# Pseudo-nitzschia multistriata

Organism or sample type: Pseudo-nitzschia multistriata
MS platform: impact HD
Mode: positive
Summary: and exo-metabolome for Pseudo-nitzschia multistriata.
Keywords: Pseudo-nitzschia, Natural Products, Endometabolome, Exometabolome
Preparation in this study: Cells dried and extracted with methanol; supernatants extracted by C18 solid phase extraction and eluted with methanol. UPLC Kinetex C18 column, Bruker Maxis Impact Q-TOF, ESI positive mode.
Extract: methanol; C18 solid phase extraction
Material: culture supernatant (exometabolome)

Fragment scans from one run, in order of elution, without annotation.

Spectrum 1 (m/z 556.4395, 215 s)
```
89.0155 [546]
133.0506 [999]
134.0531 [69]
177.0836 [459]
221.1162 [67]
239.1259 [47]
283.1579 [56]
283.2486 [54]
327.1900 [62]
340.3092 [172]
371.2167 [340]
372.2222 [64]
553.3479 [43]
554.3622 [44]
```

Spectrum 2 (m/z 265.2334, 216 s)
```
95.0436 [181]
98.9414 [390]
105.0269 [92]
107.0450 [104]
108.0040 [176]
109.0629 [159]
117.0287 [118]
121.0625 [137]
123.0424 [120]
155.0537 [177]
159.0880 [86]
247.1317 [423]
248.1374 [362]
263.1649 [999]
```

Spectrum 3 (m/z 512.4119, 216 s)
```
89.0152 [591]
109.0604 [93]
123.0417 [88]
133.0499 [999]
144.0147 [86]
149.0983 [84]
177.0836 [455]
221.1135 [85]
258.0913 [75]
283.1574 [75]
327.1871 [434]
509.3280 [193]
510.3158 [75]
510.4838 [87]
```

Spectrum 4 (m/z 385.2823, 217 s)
```
81.0242 [14]
91.0095 [14]
93.0279 [11]
95.0422 [20]
98.9416 [11]
109.0625 [16]
123.0791 [13]
151.1154 [17]
214.2271 [18]
309.2077 [12]
382.4301 [115]
383.2682 [26]
383.4356 [101]
385.2828 [999]
```

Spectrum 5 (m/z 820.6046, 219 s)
```
89.0156 [565]
117.0523 [105]
127.1129 [107]
133.0497 [999]
169.1657 [198]
177.0842 [667]
221.1144 [195]
257.2296 [129]
301.2588 [125]
737.4896 [137]
803.5741 [115]
817.4478 [128]
818.5237 [114]
820.6014 [293]
```

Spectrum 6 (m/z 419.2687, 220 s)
```
95.0439 [61]
109.0607 [66]
119.0472 [48]
123.0792 [70]
131.0135 [75]
149.0995 [45]
151.0414 [51]
151.0793 [90]
175.1183 [52]
193.0575 [55]
195.0964 [55]
203.1216 [44]
417.2927 [93]
419.2681 [999]
```

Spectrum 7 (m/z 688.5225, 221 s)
```
85.0563 [117]
89.0154 [563]
90.0193 [71]
117.0519 [95]
133.0506 [999]
134.0541 [114]
169.1651 [184]
177.0832 [381]
213.1967 [116]
257.2282 [155]
301.2588 [78]
341.2545 [257]
342.2549 [70]
688.5214 [177]
```

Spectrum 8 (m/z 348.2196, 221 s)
```
102.9996 [42]
105.0295 [45]
117.0307 [61]
119.0472 [999]
120.0510 [138]
131.0485 [40]
132.0577 [104]
133.0290 [39]
133.0659 [154]
145.0688 [50]
185.0932 [37]
186.0973 [40]
200.1167 [213]
201.1228 [53]
```

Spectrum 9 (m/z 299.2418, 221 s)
```
81.0240 [101]
95.0431 [178]
109.0613 [135]
133.0661 [75]
135.0814 [68]
147.0834 [62]
161.1010 [61]
239.1216 [156]
268.0914 [242]
282.1082 [550]
283.1154 [999]
284.1121 [235]
285.1150 [278]
297.1259 [84]
```

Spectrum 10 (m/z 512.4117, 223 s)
```
71.0377 [112]
85.0564 [147]
89.0156 [951]
90.0188 [95]
104.0654 [109]
111.0769 [96]
133.0502 [999]
177.0844 [387]
257.2278 [98]
327.1855 [110]
455.2473 [132]
495.3872 [83]
509.3112 [106]
510.3127 [85]
```

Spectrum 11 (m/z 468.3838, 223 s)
```
85.0554 [325]
89.0155 [999]
109.0610 [81]
133.0504 [981]
134.0529 [112]
135.0828 [93]
169.1681 [82]
177.0838 [440]
239.1243 [98]
283.1551 [150]
376.1563 [89]
451.3544 [98]
465.2730 [88]
466.2850 [98]
```

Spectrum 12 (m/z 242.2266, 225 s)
```
74.0141 [105]
98.9442 [50]
107.0440 [49]
138.0921 [47]
163.1156 [62]
200.2116 [172]
214.0962 [73]
242.2265 [999]
```
